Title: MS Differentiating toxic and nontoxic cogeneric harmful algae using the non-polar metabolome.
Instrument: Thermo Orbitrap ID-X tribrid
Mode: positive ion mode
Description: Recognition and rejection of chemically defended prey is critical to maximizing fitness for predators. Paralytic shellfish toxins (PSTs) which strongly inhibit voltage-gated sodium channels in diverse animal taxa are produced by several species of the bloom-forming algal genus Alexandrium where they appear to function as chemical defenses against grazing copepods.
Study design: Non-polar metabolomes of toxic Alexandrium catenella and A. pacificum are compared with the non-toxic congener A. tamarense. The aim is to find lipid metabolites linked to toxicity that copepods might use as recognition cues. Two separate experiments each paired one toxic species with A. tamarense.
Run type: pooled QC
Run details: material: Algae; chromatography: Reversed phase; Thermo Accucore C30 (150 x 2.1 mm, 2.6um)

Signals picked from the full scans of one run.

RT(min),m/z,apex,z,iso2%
7.17,962.781,1.6e6,1,-
7.17,1734.290,1.4e6,1,88
7.17,718.635,1.4e6,1,-
7.17,173.448,1.3e6,-,-
7.17,1760.306,1.2e6,1,85
7.17,746.609,9.8e5,1,-
7.17,917.740,9.1e5,-,-
7.17,595.472,7.8e5,-,-
7.17,907.621,7.4e5,1,-
7.17,902.723,5.7e5,1,-
7.17,338.342,5.4e5,-,-
7.18,874.692,4.4e6,1,21
7.18,890.704,2.2e6,1,-
7.18,863.753,1.2e6,-,-
7.18,1006.843,1.0e6,1,-
7.18,928.737,9.6e5,-,-
7.18,933.716,7.3e5,1,-
7.18,1024.854,5.9e5,1,-
7.19,928.760,4.0e6,1,-
7.19,1574.408,2.9e6,-,-
7.19,888.765,1.9e6,1,-
7.19,980.791,1.6e6,1,-
7.19,959.731,1.3e6,1,26
7.19,849.680,1.0e6,1,-
7.19,1456.106,9.5e5,1,-
7.19,861.590,8.5e5,1,-
7.19,1833.392,7.9e5,1,-
7.19,279.159,6.8e5,-,-
7.20,916.730,4.1e6,-,-
7.20,838.750,1.7e6,1,-
7.20,864.765,1.3e6,1,-
7.20,1419.138,9.6e5,1,-
7.21,1034.817,3.8e6,1,24
7.21,969.694,2.1e6,1,25
7.21,992.771,1.3e6,1,35
7.21,458.420,6.0e5,-,-
7.22,1229.346,3.7e6,1,27
7.22,1048.833,2.9e6,1,35
7.22,865.690,7.9e5,1,-
7.22,1445.153,7.4e5,1,60
7.23,1019.710,4.5e6,1,23
7.23,1960.533,3.6e6,1,-
7.23,1042.786,2.2e6,-,-
7.23,992.849,1.9e6,1,-
7.23,926.724,1.4e6,1,-
7.23,1006.865,1.3e6,1,-
7.23,824.677,1.2e6,-,-
7.23,998.817,1.1e6,-,-
7.23,1244.362,1.0e6,1,68
7.23,956.783,9.8e5,-,-
7.23,1230.366,9.6e5,1,83
7.23,1243.361,7.8e5,-,-
7.23,917.721,6.1e5,1,-
7.23,1272.413,5.7e5,1,92
7.23,919.679,5.5e5,1,-
7.24,866.723,1.6e6,1,-
7.24,825.680,1.1e6,-,-
7.24,1501.967,8.9e5,1,55
7.24,894.754,6.6e5,-,-
7.25,843.648,2.9e6,1,-
7.25,912.765,2.4e6,1,21
7.25,922.771,2.3e6,1,19
7.25,964.796,8.9e5,-,-
7.25,744.653,8.8e5,1,-
7.25,774.661,8.5e5,-,-
7.25,1835.412,7.3e5,1,83
7.25,944.739,7.3e5,-,-
7.25,721.578,6.3e5,-,-
7.25,1255.362,5.5e5,1,-
7.26,867.648,3.7e6,1,19
7.26,860.734,3.4e6,1,-
7.26,1709.363,1.3e6,1,-
7.26,906.776,8.8e5,1,-
7.26,1885.428,8.5e5,1,73
7.26,1683.350,8.2e5,1,38
7.26,1860.416,8.1e5,1,-
7.26,1707.351,6.7e5,1,-
7.26,966.813,5.6e5,1,-
7.26,850.692,3.3e6,1,21
7.26,900.708,2.6e6,1,-
7.26,906.812,2.1e6,1,16
7.26,1733.366,1.8e6,1,81
7.26,1759.381,1.8e6,1,98
7.26,908.734,1.2e6,1,-
7.26,930.812,9.7e5,1,-
7.26,1764.336,6.8e5,1,-
7.26,882.719,5.7e5,-,-
7.26,913.620,5.7e5,1,-
7.27,886.750,4.6e6,1,-
7.27,876.708,2.4e6,-,-
7.27,856.739,2.3e6,1,-
7.27,920.828,1.0e6,1,-
7.27,956.828,9.2e5,1,-
7.27,890.781,8.9e5,1,-
7.27,943.736,8.3e5,-,-
7.27,832.739,8.0e5,1,-
7.27,841.689,5.9e5,1,-
7.27,1738.322,5.5e5,1,-
7.28,762.661,3.5e6,1,15
7.28,870.755,1.6e6,1,-
7.28,1376.952,8.1e5,1,-
7.28,730.614,7.4e5,-,-
7.28,775.664,6.2e5,-,-
7.29,791.616,8.6e5,1,-
7.29,882.755,8.6e5,1,-
7.29,1862.430,7.6e5,-,-
7.29,867.705,6.1e5,1,-
7.29,1433.153,5.4e5,-,-
7.30,1010.817,4.3e6,1,32
7.30,1074.848,4.3e6,1,30
7.30,945.694,2.6e6,1,22
7.30,1018.786,2.3e6,1,28
7.30,1096.852,2.0e6,1,-
7.30,968.770,1.4e6,1,-
7.30,737.608,1.2e6,1,-
7.30,1648.427,1.1e6,1,-
7.30,1006.843,1.0e6,-,-
7.30,896.770,7.3e5,-,-
7.30,980.828,6.3e5,1,-
7.31,824.713,4.1e6,1,18
7.31,995.710,4.0e6,1,39
7.31,1024.833,3.7e6,1,22
7.31,838.729,2.7e6,1,22
7.31,1110.848,1.8e6,1,22
7.31,1124.864,1.6e6,1,26
7.31,754.635,1.5e6,1,-
7.31,962.781,9.6e5,-,-
7.31,1086.818,7.4e5,-,-
7.31,173.449,7.0e5,-,-
7.31,889.769,6.1e5,-,-
7.31,1069.801,6.0e5,-,-
7.32,1045.726,1.8e6,1,31
7.32,1020.859,7.0e5,-,-
7.32,952.739,6.9e5,1,-
7.33,1402.968,1.9e6,1,53
7.34,1303.364,2.6e6,1,28
7.34,1319.379,9.9e5,1,-
7.34,1317.380,8.0e5,1,-
7.34,843.705,7.2e5,1,-
7.34,964.797,6.7e5,-,-
7.34,784.718,5.4e5,1,-
7.34,1346.432,5.3e5,1,-
7.35,948.802,4.5e6,1,24
7.35,838.750,1.1e6,1,18
7.35,935.653,6.7e5,-,-
7.35,1785.399,6.6e5,1,-
7.35,1018.828,5.9e5,1,-
7.35,801.680,5.8e5,-,-
7.35,1304.385,5.7e5,1,-
7.36,1762.400,9.9e5,1,-
7.36,1811.412,9.1e5,1,-
7.36,1327.064,8.2e5,1,44
7.36,815.695,6.9e5,-,-
7.37,893.743,9.0e5,-,-
7.37,750.661,5.5e5,1,-
7.37,942.755,4.0e6,-,-
7.37,869.663,2.9e6,1,13
7.37,877.711,1.7e6,1,-
7.37,944.761,1.4e6,-,-
7.37,1726.444,1.1e6,-,-
7.37,800.677,9.9e5,-,-
7.37,1421.153,8.3e5,1,57
7.37,1722.446,8.2e5,1,-
7.37,934.808,5.8e5,-,-
7.38,882.776,2.6e6,1,15
7.38,793.632,2.6e6,1,-
7.38,1447.169,2.4e6,1,44
7.38,816.708,1.8e6,1,-
7.38,1473.185,1.5e6,1,53
7.38,913.747,8.8e5,-,-
7.38,906.776,7.5e5,1,-
7.38,887.732,6.3e5,-,-
7.39,872.771,3.1e6,1,21
7.39,492.405,1.4e6,-,-
7.39,846.719,6.3e5,1,-
7.40,845.663,2.9e6,1,17
7.40,978.755,2.3e6,1,26
7.40,1037.836,1.3e6,1,-
7.40,1050.849,9.5e5,1,-
7.40,971.710,9.2e5,1,-
7.40,1405.122,8.3e5,1,-
7.40,1727.444,7.6e5,1,-
7.41,868.739,2.4e6,1,-
7.41,888.766,9.5e5,-,-
7.41,1506.019,8.4e5,1,-
7.41,1645.128,7.9e5,1,-
7.41,896.770,7.7e5,-,-
7.41,932.828,6.6e5,-,-
7.42,911.653,8.1e5,-,-
7.42,1768.368,7.6e5,1,83
7.42,810.734,7.1e5,-,-
7.43,1763.412,3.0e6,1,90
7.43,912.766,1.9e6,-,-
7.43,946.786,1.7e6,1,-
7.43,1713.396,1.2e6,1,81
7.43,1737.398,1.1e6,1,83
7.43,1431.138,7.1e5,1,-
7.43,957.795,6.4e5,-,-
7.43,1663.480,5.8e5,1,-
7.44,1813.427,3.8e6,1,88
